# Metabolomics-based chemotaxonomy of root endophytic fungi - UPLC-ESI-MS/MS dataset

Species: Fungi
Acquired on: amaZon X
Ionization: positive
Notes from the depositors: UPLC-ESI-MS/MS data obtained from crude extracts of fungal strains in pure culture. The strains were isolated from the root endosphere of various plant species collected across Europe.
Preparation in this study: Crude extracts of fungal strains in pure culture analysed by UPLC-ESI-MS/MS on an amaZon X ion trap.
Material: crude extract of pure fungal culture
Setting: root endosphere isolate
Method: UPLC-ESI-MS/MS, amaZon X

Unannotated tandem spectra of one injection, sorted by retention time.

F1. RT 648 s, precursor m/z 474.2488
(232.0962,1)
(258.1342,4)
(259.1953,1)
(276.1131,2)
(300.1108,1)
(438.3034,56)
(439.2938,22)
(454.4144,1)
(456.3172,100)
(457.2929,30)
(458.3362,1)

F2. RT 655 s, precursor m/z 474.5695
(258.1528,3)
(276.0339,2)
(300.1294,1)
(302.0724,1)
(314.1596,1)
(315.1180,1)
(342.1382,1)
(438.3091,42)
(439.2898,19)
(440.2653,3)
(455.2785,8)
(456.2681,100)
(457.2694,33)
(458.2860,7)

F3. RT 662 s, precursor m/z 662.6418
(196.0258,3)
(218.0602,14)
(219.0086,2)
(236.0943,8)
(237.1107,2)
(254.0049,2)
(336.1155,88)
(337.1603,12)
(338.1631,5)
(350.0844,2)
(354.1177,6)
(449.2077,26)
(450.2397,5)
(467.2183,4)
(549.2758,100)
(550.3068,21)
(551.1388,4)
(563.2457,1)
(564.3459,1)
(618.3714,1)
(621.2723,2)

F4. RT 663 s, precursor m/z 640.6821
(185.9121,3)
(186.1591,4)
(196.0980,100)
(197.1153,9)
(214.0962,48)
(215.0843,5)
(268.1235,2)
(269.1375,1)
(314.1540,5)
(344.9906,2)
(398.9659,1)
(414.2331,2)
(427.2358,22)
(428.1830,2)
(429.1359,3)
(444.9599,1)
(445.1678,4)
(526.7977,2)
(527.2550,28)
(528.0078,2)
(528.2832,8)
(529.2655,1)
(612.2824,15)
(613.2157,4)
(614.3329,1)
(622.2924,1)
(623.3676,1)

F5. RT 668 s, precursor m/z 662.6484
(196.2228,2)
(218.0811,11)
(219.0872,3)
(236.0927,4)
(336.1337,85)
(337.1482,17)
(338.0399,1)
(354.1319,11)
(355.0901,1)
(449.2334,30)
(450.2072,7)
(467.2396,4)
(549.2515,100)
(550.2571,22)
(551.2698,5)

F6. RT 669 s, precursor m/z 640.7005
(186.1408,7)
(196.1133,100)
(197.1463,11)
(213.7514,1)
(214.1199,55)
(215.1231,8)
(268.1547,2)
(299.1218,1)
(314.2037,4)
(315.2817,1)
(399.2020,4)
(413.1537,1)
(414.1618,1)
(426.8174,3)
(427.2365,24)
(428.2401,7)
(444.9193,2)
(445.2057,3)
(445.8976,1)
(499.1784,1)
(512.2770,2)
(527.2452,32)
(528.2480,12)
(611.9405,3)
(612.3441,29)
(613.2202,3)
(613.4288,3)
(624.2096,1)

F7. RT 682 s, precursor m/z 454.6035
(212.2463,2)
(218.0063,4)
(230.0579,25)
(230.9923,10)
(232.0327,1)
(244.0202,2)
(256.0643,10)
(257.0275,3)
(258.0832,4)
(286.0977,6)
(294.3003,3)
(298.0191,4)
(298.2635,2)
(312.3192,2)
(314.0930,7)
(324.2032,2)
(328.1158,2)
(339.0840,2)
(356.1726,3)
(367.0845,2)
(384.1889,2)
(421.2405,2)
(422.2165,3)
(423.2410,4)
(435.1983,2)
(436.2405,100)
(437.2763,33)
(438.2625,6)

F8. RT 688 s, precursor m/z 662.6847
(196.1695,2)
(218.1184,13)
(219.1326,1)
(236.1207,4)
(254.0735,1)
(336.1506,87)
(337.1659,21)
(338.1998,3)
(354.1730,11)
(355.1849,1)
(448.8133,1)
(449.2339,34)
(450.2159,9)
(467.3063,3)
(549.2468,100)
(550.2400,24)
(551.3065,3)
(562.3053,1)
(563.3596,1)
(618.2987,2)

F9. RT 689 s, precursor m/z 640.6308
(186.0911,4)
(196.0965,100)
(197.1211,9)
(198.1422,1)
(210.1774,1)
(214.0894,47)
(215.1103,7)
(268.1581,3)
(314.1357,3)
(315.0116,1)
(398.7997,1)
(413.7719,1)
(427.2402,26)
(428.2644,5)
(429.3128,2)
(444.7979,2)
(445.1805,4)
(527.3094,39)
(528.2892,11)
(611.7757,2)
(612.3474,10)
(613.3856,3)
(622.2622,2)

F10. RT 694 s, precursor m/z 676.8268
(196.1319,2)
(218.1024,10)
(219.1303,3)
(232.1293,3)
(236.1180,2)
(250.0808,2)
(336.1671,78)
(337.2005,15)
(338.1838,4)
(350.1985,47)
(351.1785,10)
(352.1664,1)
(354.1661,9)
(355.2289,2)
(368.1594,3)
(449.2558,16)
(450.2321,4)
(451.2099,2)
(463.2777,37)
(464.2580,6)
(481.2366,2)
(549.2690,50)
(550.2742,16)
(551.2712,2)
(563.2852,100)
(564.2516,25)
(565.2952,4)
(632.1518,1)

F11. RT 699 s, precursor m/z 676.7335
(196.1166,3)
(218.0882,11)
(219.1277,3)
(232.1150,12)
(236.1628,3)
(254.0851,2)
(336.1515,100)
(337.1447,20)
(338.1854,3)
(350.1601,56)
(351.1977,13)
(352.2975,2)
(354.1191,11)
(368.1795,5)
(369.2626,2)
(449.1991,17)
(450.2322,3)
(463.2474,31)
(464.2561,7)
(467.2384,2)
(481.2805,3)
(549.2712,52)
(550.2874,8)
(551.1908,2)
(563.2791,94)
(564.2690,24)
(565.2175,6)
(632.3040,2)

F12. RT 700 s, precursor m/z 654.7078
(186.1193,8)
(196.1048,100)
(197.0894,7)
(200.1782,3)
(210.1184,73)
(211.1220,7)
(214.1194,61)
(215.1451,8)
(228.1307,26)
(229.0796,3)
(268.1188,2)
(282.1188,4)
(314.1932,4)
(328.2215,2)
(427.2549,11)
(428.3592,3)
(441.2370,26)
(442.2433,6)
(445.1967,5)
(458.7953,2)
(527.2413,25)
(528.3754,5)
(541.2689,41)
(542.2614,14)
(556.5546,2)
(626.3510,21)
(627.3070,5)
(627.4788,2)

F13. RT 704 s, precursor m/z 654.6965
(186.1377,7)
(196.1064,79)
(197.1470,6)
(200.1562,7)
(201.1796,2)
(210.1496,100)
(211.1326,10)
(212.0519,2)
(214.1054,54)
(215.0895,3)
(228.1548,25)
(229.1143,2)
(282.1947,6)
(328.1554,3)
(413.1506,2)
(427.2784,17)
(441.2458,28)
(442.1624,4)
(445.1970,5)
(527.2028,18)
(528.1278,3)
(541.2993,36)
(542.2632,11)
(554.2312,2)
(625.7471,2)
(626.2740,16)
(626.4322,3)
(627.2617,3)

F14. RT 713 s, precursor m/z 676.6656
(218.0539,15)
(219.1317,1)
(232.1412,10)
(233.1724,2)
(236.1264,6)
(250.0938,2)
(336.1488,87)
(337.1606,21)
(338.1523,2)
(350.1755,56)
(351.1675,9)
(352.1421,2)
(354.1602,9)
(355.2249,4)
(368.1814,5)
(369.2363,2)
(449.2477,16)
(450.2221,3)
(451.1646,2)
(463.2323,30)
(464.2700,7)
(481.2428,3)
(549.2679,57)
(550.2495,9)
(563.2717,100)
(564.2762,22)
(565.2117,3)
(576.3069,3)

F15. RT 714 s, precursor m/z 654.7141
(186.1540,5)
(196.0984,85)
(197.0904,5)
(199.9807,2)
(210.1426,100)
(211.1190,12)
(214.1009,60)
(215.1180,6)
(228.1176,31)
(283.1155,3)
(314.1395,8)
(315.1444,3)
(328.2974,2)
(399.1207,4)
(413.1838,3)
(415.1784,3)
(427.2276,24)
(428.2859,3)
(441.2404,28)
(442.2914,6)
(459.1833,3)
(527.2784,34)
(528.2349,11)
(529.2752,3)
(541.2713,54)
(542.2866,16)
(626.3836,23)
(627.3583,7)

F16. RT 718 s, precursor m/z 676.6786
(218.1161,11)
(219.1616,2)
(232.1069,6)
(236.0917,2)
(250.0958,3)
(290.2567,1)
(322.2061,1)
(336.1324,71)
(337.1674,16)
(338.1696,2)
(350.1589,50)
(351.1617,7)
(354.1893,8)
(355.2075,3)
(368.1532,5)
(449.2319,15)
(450.2477,3)
(463.2470,28)
(464.2845,7)
(465.2505,1)
(481.1934,2)
(482.3389,1)
(549.2824,44)
(550.3058,6)
(563.2637,100)
(564.2559,24)
(565.2396,5)
(632.3054,2)

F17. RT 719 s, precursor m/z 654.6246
(196.0953,82)
(197.1172,6)
(200.1387,3)
(210.1341,100)
(211.1709,6)
(214.1099,47)
(215.1321,4)
(228.1130,33)
(229.1007,3)
(314.1164,8)
(315.1575,3)
(315.3450,3)
(329.1343,3)
(414.2083,4)
(427.2777,19)
(441.2496,23)
(442.2662,6)
(527.2607,33)
(528.2479,5)
(529.2994,3)
(541.2924,42)
(542.2484,9)
(543.2869,3)
(625.9823,4)
(626.3318,23)
(627.3845,7)
(628.1157,3)
(652.5568,3)

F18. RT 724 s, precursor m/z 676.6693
(196.0765,1)
(218.1235,11)
(219.0932,2)
(232.1032,6)
(233.1339,1)
(236.1539,4)
(237.1009,1)
(336.1433,93)
(337.1613,16)
(338.1810,3)
(350.1753,53)
(351.1782,11)
(352.1060,2)
(354.1715,10)
(368.2176,4)
(449.2253,11)
(450.1027,1)
(451.3759,2)
(463.2244,28)
(464.2401,6)
(481.2389,4)
(549.2808,46)
(550.2495,9)
(551.3064,3)
(563.2921,100)
(564.2654,22)
(565.2278,4)
(632.3585,2)

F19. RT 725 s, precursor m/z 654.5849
(186.1356,6)
(196.1240,99)
(197.0424,5)
(199.9974,7)
(210.0862,100)
(211.1238,13)
(214.1244,58)
(215.1082,5)
(228.1201,31)
(282.1259,5)
(314.1311,7)
(315.1431,8)
(414.1096,4)
(427.2965,9)
(441.2672,32)
(442.2284,6)
(445.1524,9)
(459.1131,3)
(512.4860,3)
(527.2654,26)
(528.2217,13)
(541.2687,35)
(542.2928,16)
(543.0535,3)
(626.2645,17)
(627.1785,4)
(636.1333,4)
(647.2556,4)

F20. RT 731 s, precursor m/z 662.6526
(218.0686,12)
(219.1352,2)
(236.0852,3)
(308.1042,1)
(336.1663,100)
(337.1581,21)
(338.2232,3)
(354.1567,14)
(355.1460,1)
(449.2247,38)
(450.2306,8)
(451.2047,1)
(459.1914,1)
(467.2449,2)
(495.2174,2)
(549.2656,100)
(550.2352,25)
(551.2267,7)
(562.2328,3)
(563.3218,2)
(642.3314,2)
(643.1657,1)
(643.4994,2)
(644.3877,1)
(646.4115,2)
(652.8515,2)
(654.3688,5)
(655.2773,1)

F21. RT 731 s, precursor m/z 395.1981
(185.1074,6)
(195.0960,9)
(201.0631,6)
(213.1372,6)
(215.1177,8)
(223.1067,9)
(227.1172,8)
(237.0844,10)
(241.1295,13)
(251.1344,38)
(252.1770,6)
(253.1661,14)
(267.1485,9)
(269.1947,42)
(271.1411,12)
(293.1691,33)
(294.1625,6)
(297.1826,12)
(299.1883,6)
(307.2107,17)
(311.1901,100)
(312.1912,15)
(325.1831,17)
(335.2690,9)
(337.2482,11)
(375.2883,19)
(377.3013,80)
(378.2542,21)

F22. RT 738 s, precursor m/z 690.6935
(218.1151,7)
(232.1134,16)
(233.1206,2)
(236.1425,1)
(250.1109,4)
(251.1382,1)
(254.1685,2)
(336.1475,49)
(337.1432,11)
(350.1703,95)
(351.2020,27)
(352.1907,3)
(354.1274,3)
(368.1839,9)
(369.1880,2)
(463.2393,27)
(464.2269,6)
(477.2668,17)
(478.2837,3)
(481.2100,3)
(495.3429,1)
(563.2733,100)
(564.2590,29)
(565.2584,4)
(576.3025,1)
(577.2911,64)
(578.3060,13)
(646.2962,2)

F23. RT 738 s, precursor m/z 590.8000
(240.1080,5)
(276.1655,4)
(277.2191,4)
(282.2058,3)
(294.2388,10)
(295.2069,3)
(296.3472,10)
(297.3038,5)
(310.1365,3)
(312.3126,9)
(313.2997,3)
(338.2918,3)
(350.2741,4)
(351.3162,5)
(421.4352,2)
(449.4873,2)
(478.4179,4)
(479.4157,100)
(480.4547,33)
(481.4923,8)
(484.4599,2)
(492.3545,6)
(493.3455,2)
(544.3500,2)
(572.4918,13)
(573.5688,4)
(574.5029,3)
(589.2568,3)

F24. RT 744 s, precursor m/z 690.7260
(218.0576,3)
(232.1513,18)
(233.0990,2)
(250.1040,6)
(336.1509,43)
(337.1506,5)
(338.1730,2)
(350.1873,100)
(351.1470,19)
(352.1473,2)
(354.1295,5)
(364.0971,4)
(368.2033,12)
(369.1534,3)
(463.2268,25)
(464.2066,4)
(477.2783,10)
(478.2599,2)
(479.3350,2)
(481.2855,2)
(563.2734,83)
(564.2978,19)
(565.2654,6)
(576.2772,2)
(577.2435,54)
(578.2044,14)
(579.2901,2)
(646.3034,3)

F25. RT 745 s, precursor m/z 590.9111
(249.1723,3)
(276.2653,2)
(277.2186,5)
(282.2605,4)
(292.1657,3)
(294.1491,7)
(296.3338,9)
(297.2040,2)
(312.3279,4)
(338.2269,3)
(350.3412,9)
(351.2945,3)
(352.2611,2)
(364.3034,4)
(427.2928,3)
(459.3784,2)
(478.4541,9)
(479.4407,100)
(480.3953,36)
(481.3953,5)
(492.3908,4)
(544.3007,3)
(571.3011,4)
(571.5176,3)
(572.4600,12)
(573.5583,3)
(574.5715,2)
(589.2635,4)

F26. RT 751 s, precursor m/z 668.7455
(196.1211,15)
(200.0801,5)
(210.1181,100)
(211.1490,7)
(214.0846,21)
(224.1058,3)
(228.1297,41)
(229.1179,3)
(314.2074,3)
(337.1016,10)
(339.1212,4)
(428.2006,3)
(441.2508,24)
(455.2213,9)
(456.3858,4)
(459.1703,3)
(487.2630,2)
(541.2736,44)
(542.2739,9)
(555.3522,12)
(556.2873,4)
(620.4592,2)
(626.2911,6)
(627.3125,2)
(640.2102,9)
(640.4520,5)
(641.2653,3)
(650.4135,3)

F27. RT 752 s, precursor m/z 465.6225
(267.1157,3)
(296.3528,6)
(319.7264,3)
(320.8038,2)
(338.2076,3)
(342.1769,2)
(354.9290,5)
(355.1816,9)
(362.1208,3)
(390.0219,7)
(391.3657,2)
(403.2556,2)
(407.3031,4)
(419.8068,2)
(421.2933,42)
(422.2584,7)
(423.1545,5)
(430.3499,2)
(431.1781,2)
(435.2402,2)
(444.7104,10)
(446.4317,2)
(447.2474,100)
(448.1556,23)
(448.3313,15)
(449.2461,10)
(450.2417,3)
(451.1487,2)

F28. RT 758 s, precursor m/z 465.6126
(197.9333,5)
(239.1152,8)
(296.3654,18)
(297.2830,5)
(330.2844,8)
(338.2717,5)
(339.0783,12)
(352.3761,9)
(355.2179,25)
(356.0784,5)
(389.1194,6)
(417.3155,7)
(418.2905,5)
(420.3121,8)
(421.2269,54)
(421.4124,7)
(422.2006,12)
(425.3232,6)
(432.1686,6)
(445.1553,9)
(446.2612,26)
(446.4225,7)
(447.2684,100)
(447.8929,11)
(448.3298,41)
(449.2816,34)
(455.3046,7)
(463.1801,8)

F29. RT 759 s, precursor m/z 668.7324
(196.1071,25)
(200.1574,4)
(210.1699,100)
(211.1358,11)
(214.1162,17)
(228.1237,32)
(229.1078,5)
(377.2864,12)
(395.2545,8)
(441.2475,25)
(442.2672,6)
(455.3138,6)
(489.4402,4)
(541.2784,23)
(542.3747,9)
(555.3472,18)
(631.3962,8)
(640.3456,9)
(648.5497,7)
(649.5329,8)
(650.2165,4)
(650.7161,19)
(651.4263,5)
(651.8289,4)
(652.2947,5)
(662.2976,6)
(663.3669,14)
(664.3264,6)

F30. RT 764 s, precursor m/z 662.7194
(249.0641,4)
(335.2284,5)
(348.1943,28)
(349.2372,7)
(416.3018,6)
(434.2668,58)
(435.2876,16)
(449.2484,7)
(450.2968,3)
(462.2510,100)
(463.2692,29)
(464.1991,12)
(467.2604,3)
(477.1504,3)
(478.2929,3)
(530.2172,25)
(531.2271,8)
(535.2666,3)
(548.3179,85)
(549.2784,31)
(550.2219,3)
(563.2805,15)
(564.3485,5)
(576.2239,90)
(577.2776,19)
(578.2163,7)
(634.3922,11)
(635.4097,5)

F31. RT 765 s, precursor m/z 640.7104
(414.2473,7)
(415.2835,4)
(416.1858,1)
(442.2347,56)
(442.7829,2)
(443.2287,17)
(443.9760,1)
(444.2145,2)
(445.2118,2)
(540.4919,4)
(541.2043,100)
(542.2242,16)
(543.2289,1)
(612.3370,9)
(613.3148,7)
(614.2708,2)

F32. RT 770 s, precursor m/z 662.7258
(335.1528,10)
(336.1718,5)
(348.1503,35)
(349.1609,8)
(350.1920,3)
(378.1719,4)
(416.2415,4)
(434.2390,60)
(435.2031,14)
(449.1192,5)
(449.3333,9)
(462.2326,84)
(463.2388,26)
(464.2369,9)
(477.2387,3)
(478.2181,5)
(530.2777,25)
(531.3016,11)
(548.2814,100)
(549.2740,32)
(550.2867,5)
(563.2709,17)
(564.3691,5)
(576.2582,86)
(577.2355,17)
(578.2574,5)
(634.3274,13)
(635.3007,4)

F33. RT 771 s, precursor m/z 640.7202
(295.2597,1)
(414.2924,8)
(415.3305,4)
(441.4891,2)
(441.7681,3)
(442.2223,46)
(443.2265,21)
(444.1447,2)
(445.2150,4)
(523.3129,1)
(540.0517,2)
(540.5697,7)
(541.2493,100)
(542.1640,20)
(542.3021,3)
(543.2703,1)
(596.3741,2)
(612.0512,1)
(612.3162,10)
(613.3773,5)
(622.3140,2)
(623.2982,1)

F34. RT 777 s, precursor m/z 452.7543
(172.1959,5)
(184.1969,3)
(185.2332,1)
(267.0763,1)
(285.1472,3)
(296.2632,1)
(309.1199,3)
(310.3135,13)
(311.2731,3)
(312.3799,100)
(314.3466,3)
(325.1272,3)
(326.2505,1)
(327.1684,2)
(352.1552,1)
(391.2428,2)
(392.1642,1)
(409.2953,8)
(410.2398,3)
(411.1569,2)
(431.7165,2)
(432.1299,1)
(433.1551,2)
(434.3687,1)
(435.3622,2)
(436.2592,2)
(436.7136,1)

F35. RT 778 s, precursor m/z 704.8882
(210.1007,2)
(232.1039,19)
(233.1220,2)
(250.1069,5)
(268.0922,3)
(349.7279,2)
(350.1506,85)
(351.1663,18)
(352.1040,3)
(354.2408,2)
(364.1603,19)
(365.1348,3)
(368.2131,12)
(369.1804,2)
(433.2927,3)
(471.3271,2)
(477.2871,23)
(478.2848,6)
(495.3262,2)
(574.5080,2)
(577.2786,100)
(578.2762,25)
(579.2947,2)
(591.3007,17)
(592.2400,7)
(660.3154,2)
(685.5043,2)
(687.4711,2)

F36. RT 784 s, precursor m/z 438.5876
(202.0627,2)
(214.0557,29)
(215.0462,4)
(228.0724,2)
(240.0540,12)
(241.0820,2)
(242.1021,4)
(270.1438,8)
(282.1616,7)
(283.0992,1)
(284.1320,2)
(298.1360,4)
(308.1983,3)
(310.1373,1)
(324.2151,2)
(326.1479,2)
(328.1651,1)
(340.1217,1)
(393.2284,2)
(420.2665,100)
(421.2711,33)
(422.2534,4)

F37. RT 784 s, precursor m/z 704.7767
(232.1057,16)
(233.1347,1)
(250.1098,1)
(336.1797,1)
(350.1649,100)
(351.1406,20)
(352.1201,3)
(363.1726,1)
(364.0621,2)
(368.2175,13)
(369.1661,2)
(433.1665,2)
(477.2610,24)
(478.2036,7)
(495.2475,3)
(496.2544,3)
(551.5784,3)
(573.4259,1)
(577.2781,99)
(578.2755,24)
(579.3021,2)
(579.4777,1)
(590.2981,1)
(591.2333,2)
(664.3344,1)
(670.2046,2)
(684.5753,2)
(688.5358,3)

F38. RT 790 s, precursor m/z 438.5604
(202.0694,3)
(214.0439,28)
(215.0350,8)
(228.0983,3)
(240.0430,9)
(241.0458,2)
(242.0797,4)
(268.1694,2)
(270.1134,7)
(282.1352,4)
(283.1052,2)
(284.0362,2)
(296.2998,20)
(297.3225,7)
(298.1002,2)
(300.0965,2)
(308.1459,2)
(310.1415,2)
(324.1248,1)
(326.1878,3)
(340.2264,2)
(393.1893,4)
(394.2966,2)
(409.4800,2)
(419.3395,2)
(420.2662,100)
(421.2791,29)
(422.2448,5)

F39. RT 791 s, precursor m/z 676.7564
(335.1991,8)
(336.1951,13)
(348.1716,6)
(350.1842,11)
(362.1722,29)
(363.1830,9)
(392.2295,5)
(448.3073,53)
(449.2703,26)
(450.2705,6)
(462.2311,9)
(463.2470,10)
(464.2123,6)
(476.2456,84)
(477.2570,35)
(492.1505,5)
(534.3593,4)
(544.2861,26)
(545.2717,8)
(549.2456,4)
(562.3161,100)
(563.2848,34)
(564.3201,10)
(576.2729,9)
(577.2717,8)
(590.2804,88)
(591.2609,24)
(648.3374,15)

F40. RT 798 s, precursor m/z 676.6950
(336.1444,84)
(350.1675,35)
(351.1830,11)
(362.1999,40)
(363.2009,14)
(417.2787,11)
(448.2882,54)
(449.2379,34)
(450.1538,11)
(463.2898,36)
(476.2803,87)
(477.1837,29)
(492.2404,15)
(544.2496,39)
(549.3008,44)
(550.2173,12)
(562.2795,75)
(563.2783,100)
(564.2748,24)
(590.2820,96)
(591.2204,12)
(618.0234,14)
(648.3334,14)
(649.3036,15)
(656.3954,11)
(657.4833,12)
(658.3354,25)
(659.4908,17)

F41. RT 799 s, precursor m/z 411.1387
(147.0749,5)
(173.0641,5)
(175.1147,4)
(189.1034,4)
(191.0907,10)
(201.0710,9)
(211.1466,4)
(227.1326,5)
(229.1069,5)
(231.2551,5)
(243.1110,5)
(265.1821,6)
(267.0970,10)
(269.1349,8)
(283.1109,5)
(285.1276,23)
(295.1395,5)
(309.1515,5)
(321.2378,5)
(325.1311,5)
(339.1825,7)
(363.1649,6)
(365.2733,8)
(381.3452,5)
(391.3101,27)
(392.3061,22)
(393.2810,100)
(394.3241,13)

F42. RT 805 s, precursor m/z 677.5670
(335.1828,9)
(336.1641,7)
(350.1724,7)
(363.1448,24)
(364.1665,7)
(365.1428,3)
(378.1841,4)
(431.1900,3)
(449.2731,53)
(450.3075,18)
(464.2096,6)
(476.3219,3)
(477.2589,67)
(478.2609,15)
(479.2207,8)
(492.2577,6)
(493.1335,3)
(535.2899,3)
(545.3010,15)
(549.2524,3)
(563.2761,77)
(564.2759,20)
(578.2849,7)
(591.2749,100)
(592.2240,33)
(593.2797,6)
(649.2769,4)
(675.4372,4)

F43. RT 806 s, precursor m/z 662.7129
(218.0921,7)
(335.1663,7)
(336.1515,68)
(337.1412,18)
(348.1810,24)
(354.1733,9)
(416.2340,7)
(434.2654,38)
(435.2224,10)
(449.2134,35)
(450.1951,8)
(462.2279,55)
(463.2292,13)
(464.2477,8)
(467.2852,5)
(495.2184,7)
(530.3250,16)
(531.3086,8)
(548.2975,65)
(549.2570,100)
(550.2349,19)
(551.2949,9)
(563.2721,10)
(576.2435,65)
(577.2406,19)
(607.2744,9)
(634.3513,11)
(646.4376,5)

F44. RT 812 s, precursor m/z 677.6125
(336.1428,41)
(337.1608,12)
(350.1720,23)
(363.1413,20)
(448.2914,12)
(449.2412,35)
(450.1906,7)
(463.2547,17)
(464.2871,7)
(477.2282,43)
(478.1869,9)
(545.2588,10)
(549.2518,28)
(550.2831,13)
(563.2642,100)
(564.2905,40)
(565.2261,11)
(578.3369,9)
(579.2289,8)
(590.2770,10)
(591.2671,46)
(592.2944,16)
(649.3027,6)
(658.4279,9)
(659.4856,10)
(660.4796,11)
(666.5996,6)
(675.4280,26)

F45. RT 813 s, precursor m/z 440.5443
(200.0202,4)
(227.0574,4)
(229.1651,3)
(285.2043,16)
(296.3068,15)
(297.2697,6)
(307.1781,4)
(315.2361,4)
(324.3347,6)
(338.3297,11)
(339.2156,6)
(341.2705,4)
(356.2806,4)
(357.3859,7)
(365.2984,5)
(378.3984,12)
(380.2334,3)
(381.2897,5)
(391.1807,7)
(394.3433,8)
(397.2197,4)
(404.2849,12)
(405.2855,5)
(409.2568,13)
(421.3575,16)
(422.3381,100)
(423.3138,35)
(424.2625,11)

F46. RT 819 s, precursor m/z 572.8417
(232.0343,2)
(233.1074,3)
(234.0867,6)
(259.1540,9)
(263.2623,2)
(276.1185,29)
(277.0321,5)
(280.2460,11)
(294.1196,2)
(296.3361,50)
(297.3098,10)
(302.0898,8)
(303.1615,3)
(352.2784,2)
(358.1781,2)
(376.3607,4)
(394.3518,4)
(421.2729,2)
(471.7037,2)
(512.3524,2)
(526.4597,2)
(528.5127,3)
(536.3728,3)
(538.5483,35)
(553.3421,2)
(554.3807,100)
(555.4191,35)
(556.4539,68)

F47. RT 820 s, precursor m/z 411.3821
(133.1396,11)
(173.0168,18)
(213.0705,9)
(215.1255,10)
(227.1205,12)
(228.1390,10)
(231.0691,10)
(251.0830,15)
(267.1407,23)
(268.0645,14)
(269.1752,41)
(270.1354,12)
(279.1331,11)
(285.1319,35)
(286.1599,11)
(287.2051,23)
(309.1922,12)
(327.1940,15)
(353.2968,100)
(354.2844,23)
(375.2585,13)
(388.1355,11)
(391.2748,29)
(392.3050,45)
(393.2744,80)
(394.2892,29)
(395.1689,10)
(402.2797,9)

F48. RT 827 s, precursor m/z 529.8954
(207.0317,9)
(216.9895,5)
(233.1779,9)
(234.0967,14)
(273.1721,5)
(305.2079,19)
(315.7093,7)
(322.3342,7)
(333.0531,18)
(337.0530,5)
(369.3030,12)
(403.0871,8)
(408.1158,9)
(429.2093,9)
(439.2094,16)
(445.0218,7)
(482.1149,7)
(485.2782,21)
(492.8350,12)
(493.3713,6)
(496.3704,7)
(505.3044,12)
(509.1468,6)
(510.3008,17)
(511.2039,8)
(512.4056,100)
(513.4297,38)
(519.6786,9)

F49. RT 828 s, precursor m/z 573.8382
(221.2489,2)
(259.2446,7)
(263.1734,4)
(276.2846,21)
(277.2115,6)
(280.2708,28)
(281.2107,4)
(293.1171,2)
(294.2390,4)
(296.2433,3)
(322.2672,3)
(336.3254,3)
(376.0869,2)
(376.3164,10)
(377.3211,2)
(394.2672,10)
(395.3343,2)
(510.5100,4)
(511.5451,2)
(526.5509,3)
(527.5884,4)
(538.5137,59)
(539.5316,22)
(544.4324,5)
(554.4185,4)
(555.3717,5)
(556.4744,100)
(557.4693,39)

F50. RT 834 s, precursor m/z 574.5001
(259.1479,8)
(263.2603,6)
(276.2487,14)
(277.2471,10)
(280.2341,22)
(281.2062,5)
(294.3043,3)
(295.2430,2)
(336.2471,3)
(340.2440,2)
(376.3455,15)
(377.3311,2)
(394.3802,11)
(443.3229,2)
(510.4668,5)
(511.5252,5)
(526.4370,4)
(526.6136,2)
(527.4617,4)
(528.6018,3)
(538.4429,50)
(539.5470,26)
(540.4349,2)
(541.3778,2)
(555.3546,2)
(556.4827,100)
(557.4706,36)
(558.4890,8)

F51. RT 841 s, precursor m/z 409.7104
(133.1271,9)
(137.0473,3)
(173.0806,4)
(189.0942,12)
(203.0573,5)
(215.0575,5)
(217.0994,6)
(229.0895,7)
(243.0993,5)
(255.1587,5)
(257.1242,6)
(267.1500,5)
(269.1199,6)
(283.1504,23)
(284.1460,11)
(285.1611,100)
(286.1576,18)
(297.1959,4)
(307.1904,3)
(311.1556,4)
(312.1661,3)
(321.1819,7)
(325.1620,7)
(339.2031,30)
(340.1458,5)
(353.2596,3)
(391.2708,7)
(392.3094,6)
